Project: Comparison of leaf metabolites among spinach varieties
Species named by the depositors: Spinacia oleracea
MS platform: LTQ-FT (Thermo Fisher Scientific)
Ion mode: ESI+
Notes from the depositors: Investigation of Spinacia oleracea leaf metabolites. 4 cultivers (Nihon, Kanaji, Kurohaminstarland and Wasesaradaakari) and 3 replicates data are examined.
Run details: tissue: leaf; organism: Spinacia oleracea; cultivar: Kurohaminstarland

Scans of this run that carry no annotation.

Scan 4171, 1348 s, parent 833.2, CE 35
-----
> 333.2 -> 1.00
> 339.2 -> 0.39
> 375.1 -> 0.14
> 495.0 -> 0.25
> 538.9 -> 0.13
> 653.0 -> 0.11
> 656.8 -> 0.11
> 664.5 -> 0.11
> 688.8 -> 0.16
> 815.3 -> 0.11
-----

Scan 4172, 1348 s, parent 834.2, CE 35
-----
> 333.2 -> 0.25
> 681.9 -> 0.13
> 695.9 -> 0.23
> 752.0 -> 0.13
> 779.8 -> 0.13
> 793.6 -> 0.23
> 794.6 -> 0.14
> 802.5 -> 1.00
> 816.1 -> 0.14
> 817.0 -> 0.24
-----

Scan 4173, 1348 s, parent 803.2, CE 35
-----
> 309.2 -> 0.26
> 318.0 -> 0.18
> 333.1 -> 1.00
> 371.2 -> 0.09
> 415.3 -> 0.09
> 496.2 -> 0.93
> 623.1 -> 0.09
> 626.0 -> 0.13
> 729.3 -> 0.19
> 785.9 -> 0.19
-----

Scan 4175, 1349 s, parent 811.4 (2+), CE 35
-----
> 666.2 -> 0.10
> 680.3 -> 0.54
> 722.7 -> 0.10
> 728.0 -> 0.06
> 736.9 -> 1.00
> 788.5 -> 0.19
> 1066.4 -> 0.07
> 1164.4 -> 0.06
> 1165.5 -> 0.16
> 1222.5 -> 0.06
-----

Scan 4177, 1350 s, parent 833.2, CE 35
-----
> 317.3 -> 0.07
> 318.3 -> 0.09
> 333.0 -> 1.00
> 339.1 -> 0.42
> 375.1 -> 0.19
> 458.1 -> 0.07
> 495.1 -> 0.32
> 500.9 -> 0.12
> 653.0 -> 0.10
> 814.8 -> 0.16
-----

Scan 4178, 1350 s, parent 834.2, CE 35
-----
> 321.1 -> 0.34
> 333.2 -> 0.39
> 376.0 -> 0.37
> 496.2 -> 0.39
> 752.4 -> 0.97
> 760.5 -> 0.56
> 793.9 -> 0.78
> 802.4 -> 1.00
> 816.5 -> 0.34
> 818.2 -> 0.51
-----

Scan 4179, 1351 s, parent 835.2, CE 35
-----
> 642.4 -> 0.17
> 695.7 -> 0.15
> 696.4 -> 0.67
> 718.0 -> 0.11
> 752.8 -> 0.27
> 794.5 -> 1.00
> 802.8 -> 0.73
> 803.5 -> 0.33
> 810.7 -> 0.18
> 817.2 -> 0.39
-----

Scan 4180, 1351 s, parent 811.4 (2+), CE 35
-----
> 666.2 -> 0.14
> 680.1 -> 0.51
> 680.9 -> 0.11
> 722.7 -> 0.14
> 736.7 -> 1.00
> 737.4 -> 0.22
> 787.8 -> 0.07
> 788.6 -> 0.19
> 1164.5 -> 0.12
> 1165.5 -> 0.16
-----

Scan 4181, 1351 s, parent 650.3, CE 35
-----
> 435.4 -> 0.19
> 505.0 -> 0.22
> 506.0 -> 0.34
> 517.6 -> 0.19
> 548.3 -> 1.00
> 568.6 -> 0.40
> 606.2 -> 0.30
> 618.8 -> 0.23
> 632.2 -> 0.43
> 633.3 -> 0.39
-----

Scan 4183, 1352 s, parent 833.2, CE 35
-----
> 318.2 -> 0.13
> 333.2 -> 1.00
> 339.0 -> 0.43
> 375.2 -> 0.05
> 428.8 -> 0.08
> 495.1 -> 0.30
> 650.3 -> 0.05
> 659.3 -> 0.06
> 670.9 -> 0.06
> 767.0 -> 0.07
-----

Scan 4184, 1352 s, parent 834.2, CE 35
-----
> 333.1 -> 0.48
> 334.1 -> 0.38
> 339.2 -> 0.54
> 482.2 -> 0.33
> 495.0 -> 0.36
> 752.2 -> 0.69
> 753.0 -> 0.27
> 757.0 -> 0.33
> 793.9 -> 0.32
> 802.4 -> 1.00
-----

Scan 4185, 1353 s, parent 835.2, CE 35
-----
> 333.1 -> 0.49
> 334.0 -> 0.18
> 542.8 -> 0.31
> 696.6 -> 1.00
> 729.9 -> 0.19
> 752.8 -> 0.82
> 793.8 -> 0.21
> 802.9 -> 0.90
> 817.3 -> 0.25
> 817.9 -> 0.60
-----

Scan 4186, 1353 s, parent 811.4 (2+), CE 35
-----
> 666.1 -> 0.11
> 680.2 -> 0.48
> 680.9 -> 0.14
> 722.8 -> 0.13
> 736.7 -> 1.00
> 737.5 -> 0.24
> 788.5 -> 0.23
> 793.6 -> 0.11
> 1164.6 -> 0.11
> 1165.5 -> 0.16
-----

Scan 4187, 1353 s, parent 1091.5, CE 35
-----
> 663.9 -> 0.19
> 667.4 -> 1.00
> 668.3 -> 0.32
> 735.7 -> 0.24
> 753.5 -> 0.21
> 836.4 -> 0.26
> 912.3 -> 0.29
> 954.4 -> 0.25
> 972.8 -> 0.37
> 1058.2 -> 0.19
-----

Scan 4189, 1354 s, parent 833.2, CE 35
-----
> 317.8 -> 0.20
> 321.3 -> 0.09
> 333.1 -> 1.00
> 339.1 -> 0.67
> 375.2 -> 0.21
> 495.1 -> 0.29
> 624.3 -> 0.15
> 671.0 -> 0.10
> 712.3 -> 0.12
> 815.1 -> 0.08
-----

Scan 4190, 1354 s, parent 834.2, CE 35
-----
> 333.0 -> 1.00
> 338.9 -> 0.44
> 340.1 -> 0.45
> 496.2 -> 0.45
> 671.8 -> 0.61
> 696.1 -> 0.32
> 752.5 -> 0.46
> 802.5 -> 0.55
> 816.2 -> 0.40
> 817.2 -> 0.59
-----

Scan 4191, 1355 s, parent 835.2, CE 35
-----
> 333.0 -> 0.38
> 695.8 -> 0.61
> 696.4 -> 0.40
> 752.6 -> 0.43
> 753.2 -> 0.89
> 760.8 -> 0.74
> 794.4 -> 0.66
> 802.7 -> 0.94
> 816.5 -> 0.49
> 817.2 -> 1.00
-----

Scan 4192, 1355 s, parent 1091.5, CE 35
-----
> 471.6 -> 0.69
> 561.0 -> 0.64
> 606.3 -> 0.70
> 651.2 -> 1.00
> 677.4 -> 0.59
> 753.5 -> 0.33
> 867.2 -> 0.40
> 929.1 -> 0.55
> 1005.0 -> 0.27
> 1047.5 -> 0.61
-----

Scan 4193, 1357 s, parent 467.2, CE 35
-----
> 165.6 -> 0.19
> 189.3 -> 0.19
> 207.2 -> 0.46
> 225.2 -> 0.57
> 287.1 -> 0.28
> 305.2 -> 1.00
> 369.3 -> 0.22
> 386.8 -> 0.77
> 425.1 -> 0.36
> 449.2 -> 0.54
-----

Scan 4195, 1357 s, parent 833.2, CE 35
-----
> 333.2 -> 1.00
> 338.8 -> 0.33
> 339.4 -> 0.37
> 495.1 -> 0.36
> 704.5 -> 0.28
> 712.4 -> 0.31
> 802.6 -> 0.47
> 809.9 -> 0.55
> 813.6 -> 0.35
> 817.8 -> 0.23
-----

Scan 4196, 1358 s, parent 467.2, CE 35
-----
> 189.4 -> 0.09
> 207.0 -> 0.49
> 225.2 -> 0.45
> 305.1 -> 1.00
> 351.3 -> 0.09
> 369.0 -> 0.10
> 387.0 -> 0.54
> 414.2 -> 0.08
> 423.5 -> 0.08
> 449.0 -> 0.08
-----

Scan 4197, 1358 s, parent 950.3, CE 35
-----
> 292.0 -> 0.05
> 484.2 -> 0.07
> 726.0 -> 0.08
> 767.8 -> 0.05
> 846.6 -> 0.07
> 871.1 -> 0.40
> 893.1 -> 0.56
> 905.4 -> 1.00
> 926.1 -> 0.80
> 933.6 -> 0.27
-----

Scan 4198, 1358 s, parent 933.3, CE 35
-----
> 298.6 -> 0.22
> 511.3 -> 0.81
> 674.1 -> 1.00
> 727.2 -> 0.31
> 771.7 -> 0.40
> 808.8 -> 0.37
> 874.2 -> 0.78
> 916.5 -> 0.32
-----

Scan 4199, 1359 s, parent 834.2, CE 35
-----
> 242.0 -> 0.27
> 682.0 -> 0.25
> 696.3 -> 0.89
> 712.9 -> 0.28
> 721.5 -> 0.32
> 752.3 -> 0.62
> 775.2 -> 0.47
> 779.9 -> 0.38
> 782.6 -> 1.00
> 802.2 -> 0.51
-----

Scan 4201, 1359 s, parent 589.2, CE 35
-----
> 311.1 -> 0.43
> 323.1 -> 0.50
> 347.1 -> 0.08
> 377.2 -> 0.08
> 401.2 -> 0.10
> 419.1 -> 0.09
> 505.1 -> 0.10
> 523.2 -> 0.20
> 541.0 -> 0.25
> 559.1 -> 1.00
-----

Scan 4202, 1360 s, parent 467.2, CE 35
-----
> 167.2 -> 0.07
> 189.3 -> 0.12
> 207.0 -> 0.20
> 225.3 -> 0.15
> 291.3 -> 0.10
> 305.2 -> 1.00
> 386.6 -> 0.18
> 387.3 -> 0.11
> 425.2 -> 0.08
> 449.2 -> 0.11
-----

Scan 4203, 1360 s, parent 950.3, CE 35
-----
> 514.6 -> 0.12
> 803.4 -> 0.14
> 810.7 -> 0.17
> 822.0 -> 0.43
> 851.6 -> 0.27
> 880.8 -> 0.33
> 892.2 -> 0.15
> 909.7 -> 1.00
> 914.9 -> 0.20
> 921.2 -> 0.42
-----

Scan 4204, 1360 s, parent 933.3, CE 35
-----
> 392.4 -> 0.65
> 753.6 -> 1.00
-----

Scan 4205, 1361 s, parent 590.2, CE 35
-----
> 311.1 -> 0.20
> 312.3 -> 0.30
> 323.3 -> 0.20
> 324.2 -> 0.26
> 336.3 -> 0.09
> 506.1 -> 0.10
> 524.2 -> 0.15
> 542.2 -> 0.23
> 559.0 -> 0.16
> 560.0 -> 1.00
-----

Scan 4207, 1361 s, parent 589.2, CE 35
-----
> 291.2 -> 0.07
> 311.1 -> 0.29
> 323.2 -> 0.49
> 335.0 -> 0.09
> 347.2 -> 0.07
> 401.2 -> 0.12
> 505.1 -> 0.14
> 523.0 -> 0.23
> 541.1 -> 0.25
> 559.0 -> 1.00
-----

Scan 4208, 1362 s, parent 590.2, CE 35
-----
> 311.1 -> 0.24
> 312.1 -> 0.21
> 323.0 -> 0.32
> 324.1 -> 0.27
> 506.2 -> 0.12
> 523.1 -> 0.10
> 524.1 -> 0.21
> 542.1 -> 0.29
> 559.0 -> 0.25
> 560.1 -> 1.00
-----

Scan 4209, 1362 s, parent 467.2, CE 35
-----
> 225.2 -> 0.11
> 305.2 -> 1.00
> 313.2 -> 0.04
> 386.6 -> 0.04
> 387.3 -> 0.12
> 413.3 -> 0.06
> 425.3 -> 0.07
> 438.9 -> 0.07
> 450.6 -> 0.04
> 458.0 -> 0.13
-----

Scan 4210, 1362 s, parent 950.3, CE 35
-----
> 531.2 -> 0.33
> 890.1 -> 1.00
> 890.8 -> 0.03
> 892.4 -> 0.87
> 905.2 -> 0.53
> 912.3 -> 0.31
> 918.5 -> 0.16
> 930.7 -> 0.28
-----

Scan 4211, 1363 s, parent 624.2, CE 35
-----
> 311.1 -> 0.15
> 323.3 -> 0.09
> 340.8 -> 0.05
> 522.6 -> 0.03
> 523.2 -> 0.12
> 541.0 -> 0.20
> 558.5 -> 0.12
> 559.1 -> 0.70
> 588.1 -> 0.10
> 588.8 -> 1.00
-----

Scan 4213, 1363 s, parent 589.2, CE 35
-----
> 291.1 -> 0.06
> 311.2 -> 0.41
> 323.3 -> 0.52
> 335.3 -> 0.09
> 347.1 -> 0.09
> 401.2 -> 0.10
> 505.1 -> 0.09
> 523.1 -> 0.28
> 541.1 -> 0.30
> 559.1 -> 1.00
-----

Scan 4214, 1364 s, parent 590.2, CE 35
-----
> 311.2 -> 0.08
> 312.1 -> 0.17
> 323.1 -> 0.15
> 324.1 -> 0.38
> 402.2 -> 0.09
> 420.0 -> 0.08
> 506.1 -> 0.10
> 524.2 -> 0.20
> 542.2 -> 0.20
> 560.0 -> 1.00
-----

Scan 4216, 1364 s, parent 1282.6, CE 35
-----
> 994.6 -> 1.00
-----

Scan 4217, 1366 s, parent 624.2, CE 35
-----
> 311.2 -> 0.16
> 323.2 -> 0.12
> 340.8 -> 0.04
> 505.0 -> 0.04
> 523.0 -> 0.13
> 541.1 -> 0.15
> 559.0 -> 0.74
> 587.7 -> 0.04
> 588.8 -> 1.00
-----

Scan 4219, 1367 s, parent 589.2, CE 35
-----
> 311.1 -> 0.40
> 323.2 -> 0.52
> 335.2 -> 0.10
> 347.1 -> 0.09
> 401.2 -> 0.19
> 419.2 -> 0.09
> 505.2 -> 0.13
> 523.2 -> 0.23
> 541.2 -> 0.21
> 559.0 -> 1.00
-----

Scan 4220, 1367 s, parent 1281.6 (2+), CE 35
-----
> 1993.8 -> 1.00
-----

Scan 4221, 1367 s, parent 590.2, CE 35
-----
> 311.2 -> 0.19
> 312.1 -> 0.18
> 323.1 -> 0.16
> 324.2 -> 0.27
> 402.1 -> 0.16
> 506.2 -> 0.08
> 524.1 -> 0.30
> 542.1 -> 0.21
> 559.0 -> 0.08
> 560.1 -> 1.00
-----

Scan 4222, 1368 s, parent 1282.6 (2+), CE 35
-----
> 763.6 -> 0.80
> 940.3 -> 1.00
-----

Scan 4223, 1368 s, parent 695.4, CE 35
-----
> 270.1 -> 0.19
> 285.0 -> 0.60
> 321.3 -> 0.17
> 369.1 -> 0.14
> 439.4 -> 0.14
> 454.9 -> 0.37
> 540.4 -> 0.27
> 663.4 -> 0.18
> 670.2 -> 0.17
> 677.1 -> 1.00
-----

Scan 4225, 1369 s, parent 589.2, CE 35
-----
> 291.1 -> 0.08
> 311.2 -> 0.44
> 323.1 -> 0.49
> 335.2 -> 0.12
> 401.2 -> 0.12
> 505.1 -> 0.11
> 523.1 -> 0.29
> 541.1 -> 0.32
> 558.5 -> 0.12
> 559.1 -> 1.00
-----

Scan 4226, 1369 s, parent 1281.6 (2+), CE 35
-----
> 789.5 -> 1.00
-----

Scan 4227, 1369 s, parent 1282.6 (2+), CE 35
-----
> 358.0 -> 0.07
> 617.5 -> 0.14
> 651.4 -> 0.28
> 858.0 -> 0.05
> 982.5 -> 0.25
> 1165.7 -> 0.51
> 1185.3 -> 1.00
> 1256.0 -> 0.06
> 1471.4 -> 0.25
> 1885.3 -> 0.09
-----

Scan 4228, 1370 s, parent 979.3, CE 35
-----
> 297.2 -> 0.99
> 345.3 -> 0.34
> 615.1 -> 0.17
> 641.3 -> 0.44
> 781.4 -> 0.18
> 840.2 -> 0.45
> 865.6 -> 1.00
> 947.2 -> 0.22
-----

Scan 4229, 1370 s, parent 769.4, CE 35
-----
> 285.2 -> 0.40
> 395.4 -> 0.40
> 553.6 -> 0.56
> 595.7 -> 0.42
> 664.2 -> 0.64
> 678.8 -> 0.63
> 732.6 -> 0.51
> 742.1 -> 0.39
> 751.1 -> 0.88
> 759.7 -> 1.00
-----

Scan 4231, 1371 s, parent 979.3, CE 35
-----
> 413.3 -> 0.20
> 427.2 -> 0.39
> 492.9 -> 0.16
> 551.2 -> 0.38
> 803.5 -> 0.29
> 822.1 -> 0.33
> 847.0 -> 0.32
> 911.6 -> 0.22
> 913.6 -> 0.63
> 942.9 -> 1.00
-----

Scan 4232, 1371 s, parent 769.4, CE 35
-----
> 395.2 -> 0.53
> 479.1 -> 0.28
> 480.3 -> 0.32
> 541.2 -> 0.28
> 566.2 -> 0.64
> 593.0 -> 0.40
> 648.3 -> 0.42
> 689.0 -> 0.43
> 695.1 -> 1.00
> 751.5 -> 0.41
-----

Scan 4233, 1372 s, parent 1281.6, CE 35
-----
> 389.2 -> 0.19
> 1263.1 -> 1.00
-----

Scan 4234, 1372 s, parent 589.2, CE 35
-----
> 229.2 -> 0.10
> 241.1 -> 0.07
> 279.0 -> 0.08
> 311.1 -> 0.26
> 323.2 -> 0.47
> 335.2 -> 0.17
> 377.2 -> 0.08
> 523.0 -> 0.29
> 541.1 -> 0.23
> 559.2 -> 1.00
-----

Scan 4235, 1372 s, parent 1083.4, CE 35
-----
> 470.6 -> 0.07
> 485.4 -> 0.31
> 537.2 -> 0.12
> 741.6 -> 0.08
> 745.7 -> 0.15
> 929.5 -> 0.16
> 947.1 -> 0.15
> 1041.1 -> 0.13
> 1065.6 -> 1.00
-----

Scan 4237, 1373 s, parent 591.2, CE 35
-----
> 181.1 -> 0.44
> 229.2 -> 0.74
> 271.2 -> 0.45
> 289.2 -> 0.85
> 375.0 -> 1.00
> 393.0 -> 0.79
> 410.9 -> 0.90
> 555.1 -> 0.39
> 561.1 -> 0.79
> 573.1 -> 0.66
-----

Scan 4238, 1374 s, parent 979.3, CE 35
-----
> 330.5 -> 0.11
> 337.2 -> 0.12
> 351.2 -> 0.34
> 443.4 -> 0.16
> 525.0 -> 0.14
> 817.1 -> 0.31
> 934.6 -> 0.49
> 947.0 -> 0.12
> 955.8 -> 1.00
> 961.6 -> 0.53
-----

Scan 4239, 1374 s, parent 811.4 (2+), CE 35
-----
> 666.2 -> 0.13
> 680.1 -> 0.54
> 680.9 -> 0.10
> 723.0 -> 0.11
> 736.7 -> 1.00
> 737.4 -> 0.19
> 788.3 -> 0.19
> 1164.5 -> 0.11
> 1165.5 -> 0.14
> 1222.5 -> 0.07
-----

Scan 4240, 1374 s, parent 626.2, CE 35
-----
> 203.1 -> 0.09
> 219.2 -> 0.50
> 396.3 -> 0.17
> 413.1 -> 0.09
> 414.2 -> 0.15
> 561.0 -> 0.10
> 590.7 -> 1.00
> 607.3 -> 0.11
> 608.3 -> 0.63
> 609.2 -> 0.16
-----

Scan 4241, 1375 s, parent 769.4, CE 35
-----
> 488.9 -> 0.34
> 509.0 -> 0.58
> 541.1 -> 0.32
> 593.4 -> 0.30
> 647.8 -> 0.84
> 680.5 -> 0.44
> 704.0 -> 0.41
> 723.5 -> 0.87
> 750.5 -> 1.00
> 751.3 -> 0.96
-----

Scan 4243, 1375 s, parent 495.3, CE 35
-----
> 303.3 -> 0.15
> 371.3 -> 1.00
> 373.3 -> 0.05
> 441.2 -> 0.15
> 451.1 -> 0.06
> 459.2 -> 0.79
> 477.2 -> 0.16
-----

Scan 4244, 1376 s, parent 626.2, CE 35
-----
> 219.2 -> 0.43
> 237.1 -> 0.14
> 411.0 -> 0.09
> 414.3 -> 0.25
> 450.0 -> 0.11
> 579.0 -> 0.09
> 590.3 -> 0.19
> 590.9 -> 0.47
> 608.3 -> 1.00
> 609.0 -> 0.28
-----

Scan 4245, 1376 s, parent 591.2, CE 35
-----
> 375.3 -> 0.61
> 393.1 -> 0.50
> 411.2 -> 0.67
> 430.1 -> 0.54
> 489.2 -> 0.56
> 531.1 -> 0.46
> 561.1 -> 0.60
> 572.8 -> 1.00
> 573.5 -> 0.93
> 582.0 -> 0.89
-----

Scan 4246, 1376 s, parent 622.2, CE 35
-----
> 177.2 -> 0.10
> 374.0 -> 1.00
> 604.2 -> 0.03
-----

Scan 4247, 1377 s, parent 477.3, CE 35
-----
> 299.1 -> 0.05
> 301.2 -> 0.46
> 303.3 -> 0.08
> 357.2 -> 0.05
> 423.2 -> 0.12
> 441.2 -> 1.00
> 459.3 -> 0.66
-----

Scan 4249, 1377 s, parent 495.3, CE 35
-----
> 303.2 -> 0.10
> 371.3 -> 1.00
> 373.2 -> 0.04
> 441.3 -> 0.14
> 459.2 -> 0.84
> 477.3 -> 0.20
-----

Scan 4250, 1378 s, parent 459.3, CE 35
-----
> 301.2 -> 0.14
> 311.3 -> 0.03
> 329.3 -> 0.11
> 339.2 -> 0.03
> 347.2 -> 0.06
> 357.1 -> 0.12
> 371.3 -> 0.05
> 423.2 -> 0.04
> 441.2 -> 1.00
-----

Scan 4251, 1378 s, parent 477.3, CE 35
-----
> 299.3 -> 0.09
> 301.3 -> 0.56
> 303.2 -> 0.09
> 353.4 -> 0.05
> 357.0 -> 0.04
> 423.3 -> 0.12
> 441.3 -> 1.00
> 459.2 -> 0.62
-----

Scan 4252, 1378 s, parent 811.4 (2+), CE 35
-----
> 666.4 -> 0.20
> 680.2 -> 0.52
> 681.0 -> 0.11
> 722.9 -> 0.19
> 736.8 -> 1.00
> 737.4 -> 0.25
> 788.5 -> 0.27
> 1164.6 -> 0.08
> 1165.5 -> 0.19
> 1222.6 -> 0.08
-----

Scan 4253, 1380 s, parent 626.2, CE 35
-----
> 219.1 -> 0.18
> 349.4 -> 0.10
> 413.4 -> 0.13
> 414.2 -> 0.34
> 467.1 -> 0.14
> 472.0 -> 0.11
> 590.9 -> 0.23
> 594.3 -> 0.11
> 608.3 -> 1.00
> 609.1 -> 0.16
-----

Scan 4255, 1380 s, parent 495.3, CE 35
-----
> 303.3 -> 0.11
> 371.3 -> 1.00
> 440.7 -> 0.03
> 441.4 -> 0.16
> 451.3 -> 0.04
> 458.6 -> 0.07
> 459.3 -> 0.72
> 477.2 -> 0.21
-----

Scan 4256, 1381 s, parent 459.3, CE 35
-----
> 301.2 -> 0.14
> 311.2 -> 0.03
> 329.2 -> 0.10
> 347.2 -> 0.06
> 357.2 -> 0.12
> 371.2 -> 0.05
> 423.2 -> 0.06
> 441.2 -> 1.00
-----

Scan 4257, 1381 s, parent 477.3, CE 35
-----
> 285.2 -> 0.03
> 299.2 -> 0.05
> 301.2 -> 0.44
> 303.3 -> 0.04
> 353.4 -> 0.04
> 357.1 -> 0.04
> 423.3 -> 0.12
> 441.2 -> 1.00
> 459.2 -> 0.66
-----

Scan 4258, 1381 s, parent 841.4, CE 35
-----
> 315.3 -> 0.04
> 464.2 -> 0.08
> 490.2 -> 0.08
> 508.0 -> 0.06
> 522.1 -> 0.18
> 647.3 -> 0.39
> 652.3 -> 0.04
> 679.2 -> 1.00
> 773.1 -> 0.09
> 809.2 -> 0.25
-----

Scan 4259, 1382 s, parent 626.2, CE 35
-----
> 219.1 -> 0.09
> 341.2 -> 0.08
> 381.3 -> 0.07
> 382.2 -> 0.10
> 396.3 -> 0.08
> 413.3 -> 0.18
> 414.3 -> 0.51
> 424.5 -> 0.08
> 581.4 -> 0.09
> 608.3 -> 1.00
-----

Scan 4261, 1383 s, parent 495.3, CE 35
-----
> 303.2 -> 0.09
> 333.1 -> 0.11
> 371.3 -> 1.00
> 373.2 -> 0.03
> 441.2 -> 0.14
> 451.3 -> 0.05
> 459.1 -> 0.78
> 477.2 -> 0.16
-----

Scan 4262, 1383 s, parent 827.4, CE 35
-----
> 681.3 -> 0.15
> 745.0 -> 0.28
> 752.7 -> 0.22
> 760.6 -> 0.21
> 783.2 -> 0.34
> 786.3 -> 0.16
> 791.3 -> 0.52
> 796.1 -> 0.17
> 809.0 -> 1.00
> 809.8 -> 0.15
-----

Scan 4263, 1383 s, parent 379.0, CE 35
-----
> 310.0 -> 0.33
> 310.9 -> 1.00
-----

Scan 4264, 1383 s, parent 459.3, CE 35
-----
> 301.2 -> 0.14
> 311.3 -> 0.05
> 329.1 -> 0.13
> 347.3 -> 0.12
> 357.2 -> 0.23
> 371.1 -> 0.09
> 423.3 -> 0.08
> 441.2 -> 1.00
-----

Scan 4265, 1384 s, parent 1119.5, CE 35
-----
> 535.2 -> 0.57
> 625.4 -> 0.36
> 663.4 -> 0.19
> 939.2 -> 1.00
> 957.9 -> 0.14
> 1087.2 -> 0.51
> 1090.3 -> 0.51
-----

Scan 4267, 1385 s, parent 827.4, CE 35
-----
> 665.3 -> 0.42
> 751.8 -> 0.22
> 753.0 -> 1.00
> 776.4 -> 0.25
> 783.2 -> 0.27
> 795.0 -> 0.34
> 795.9 -> 0.20
> 804.5 -> 0.22
> 809.3 -> 0.67
> 810.1 -> 0.93
-----

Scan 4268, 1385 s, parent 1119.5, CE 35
-----
> 394.1 -> 0.23
> 509.2 -> 0.12
> 576.2 -> 0.63
> 745.4 -> 1.00
> 855.1 -> 0.12
> 879.9 -> 0.24
> 1045.4 -> 0.41
> 1101.3 -> 0.11
> 1102.4 -> 0.76
-----

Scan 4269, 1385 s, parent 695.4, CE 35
-----
> 322.0 -> 0.64
> 518.9 -> 0.40
> 539.8 -> 0.38
> 553.6 -> 0.71
> 614.2 -> 0.30
> 623.3 -> 0.33
> 663.4 -> 0.30
> 670.8 -> 0.62
> 676.9 -> 1.00
> 677.5 -> 0.31
-----

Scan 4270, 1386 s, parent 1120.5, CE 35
-----
> 685.0 -> 0.44
> 695.5 -> 0.65
> 710.3 -> 0.13
> 771.2 -> 0.69
> 830.0 -> 1.00
> 885.0 -> 0.47
> 957.9 -> 0.82
> 1054.9 -> 0.24
> 1070.4 -> 0.62
> 1088.1 -> 0.45
-----

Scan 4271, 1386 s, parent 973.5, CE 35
-----
> 654.4 -> 1.00
> 797.4 -> 0.45
> 811.1 -> 0.23
> 914.2 -> 0.31
-----

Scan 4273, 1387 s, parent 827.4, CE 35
-----
> 569.2 -> 0.26
> 653.0 -> 0.71
> 686.2 -> 0.42
> 703.5 -> 0.38
> 737.3 -> 0.37
> 743.6 -> 0.71
> 783.1 -> 0.79
> 791.2 -> 0.25
> 809.0 -> 1.00
> 809.6 -> 0.29
-----

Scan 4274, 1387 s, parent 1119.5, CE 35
-----
> 585.0 -> 0.55
> 636.8 -> 0.24
> 681.6 -> 0.08
> 947.8 -> 0.36
> 957.0 -> 0.40
> 1050.6 -> 1.00
> 1101.1 -> 0.23
-----

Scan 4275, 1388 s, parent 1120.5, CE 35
-----
> 725.2 -> 0.33
> 877.4 -> 0.66
> 878.2 -> 0.67
> 890.2 -> 0.19
> 1093.9 -> 1.00
-----

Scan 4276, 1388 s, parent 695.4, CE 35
-----
> 312.3 -> 0.25
> 411.1 -> 0.59
> 455.2 -> 0.27
> 509.8 -> 0.25
> 511.2 -> 0.25
> 533.0 -> 0.36
> 553.9 -> 0.52
> 613.2 -> 0.55
> 659.0 -> 0.64
> 677.2 -> 1.00
-----

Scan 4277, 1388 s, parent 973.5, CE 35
-----
> 588.2 -> 0.33
> 852.2 -> 0.07
> 936.8 -> 0.15
> 954.8 -> 1.00
-----

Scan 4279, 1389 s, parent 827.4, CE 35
-----
> 538.5 -> 0.45
> 602.0 -> 0.77
> 606.9 -> 0.44
> 665.2 -> 0.63
> 688.1 -> 0.48
> 696.1 -> 0.62
> 696.9 -> 0.65
> 710.7 -> 0.42
> 795.4 -> 0.71
> 809.3 -> 1.00
-----

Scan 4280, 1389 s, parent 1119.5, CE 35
-----
> 633.0 -> 0.19
> 871.5 -> 0.37
> 908.4 -> 0.45
> 1087.2 -> 0.39
> 1101.3 -> 1.00
-----

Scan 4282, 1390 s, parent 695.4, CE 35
-----
> 321.4 -> 0.22
> 360.5 -> 0.32
> 393.2 -> 0.24
> 411.2 -> 0.58
> 429.4 -> 0.82
> 447.0 -> 0.23
> 621.9 -> 0.27
> 654.7 -> 0.31
> 659.2 -> 0.27
> 677.1 -> 1.00
-----

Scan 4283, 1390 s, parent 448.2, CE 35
-----
> 233.2 -> 0.50
> 250.9 -> 1.00
> 268.5 -> 0.42
> 269.1 -> 0.66
> 285.1 -> 0.20
> 286.1 -> 0.36
> 413.0 -> 0.13
> 429.4 -> 0.09
> 430.1 -> 0.53
> 430.9 -> 0.31
-----

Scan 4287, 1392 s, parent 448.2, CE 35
-----
> 233.1 -> 0.51
> 250.1 -> 0.10
> 251.0 -> 0.95
> 268.3 -> 0.39
> 269.0 -> 1.00
> 285.2 -> 0.34
> 286.2 -> 0.82
> 412.4 -> 0.08
> 429.1 -> 0.11
> 430.4 -> 0.95
-----

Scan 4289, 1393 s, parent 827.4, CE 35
-----
> 516.5 -> 0.36
> 603.6 -> 0.53
> 633.2 -> 0.44
> 651.0 -> 0.78
> 664.8 -> 0.51
> 745.8 -> 0.31
> 752.7 -> 0.47
> 791.1 -> 0.34
> 795.5 -> 0.46
> 809.1 -> 1.00
-----

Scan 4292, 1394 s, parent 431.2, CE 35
-----
> 216.2 -> 0.36
> 233.2 -> 0.21
> 251.1 -> 0.31
> 269.0 -> 0.40
> 341.0 -> 0.25
> 359.1 -> 0.30
> 377.1 -> 0.24
> 395.1 -> 0.20
> 403.7 -> 0.17
> 413.1 -> 1.00
-----

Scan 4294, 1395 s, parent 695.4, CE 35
-----
> 267.0 -> 0.14
> 285.3 -> 0.40
> 333.2 -> 0.14
> 393.3 -> 0.11
> 411.4 -> 1.00
> 429.4 -> 0.78
> 501.0 -> 0.26
> 548.3 -> 0.12
> 663.2 -> 0.14
> 677.1 -> 0.70
-----

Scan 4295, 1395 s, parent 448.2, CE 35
-----
> 233.0 -> 0.07
> 250.9 -> 0.20
> 269.0 -> 0.12
> 285.1 -> 0.42
> 286.1 -> 1.00
> 429.8 -> 0.08
> 430.6 -> 0.10
-----

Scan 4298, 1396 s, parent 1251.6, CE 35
-----
> 885.3 -> 1.00
> 1071.6 -> 0.42
> 1201.1 -> 0.80
-----

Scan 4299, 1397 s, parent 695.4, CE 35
-----
> 285.2 -> 0.23
> 344.3 -> 0.07
> 411.2 -> 0.70
> 429.2 -> 0.52
> 620.2 -> 0.06
> 631.1 -> 0.12
> 659.0 -> 0.22
> 662.9 -> 0.33
> 677.1 -> 1.00
> 678.2 -> 0.06
-----

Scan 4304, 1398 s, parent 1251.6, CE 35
-----
> 655.0 -> 0.22
> 887.1 -> 1.00
-----
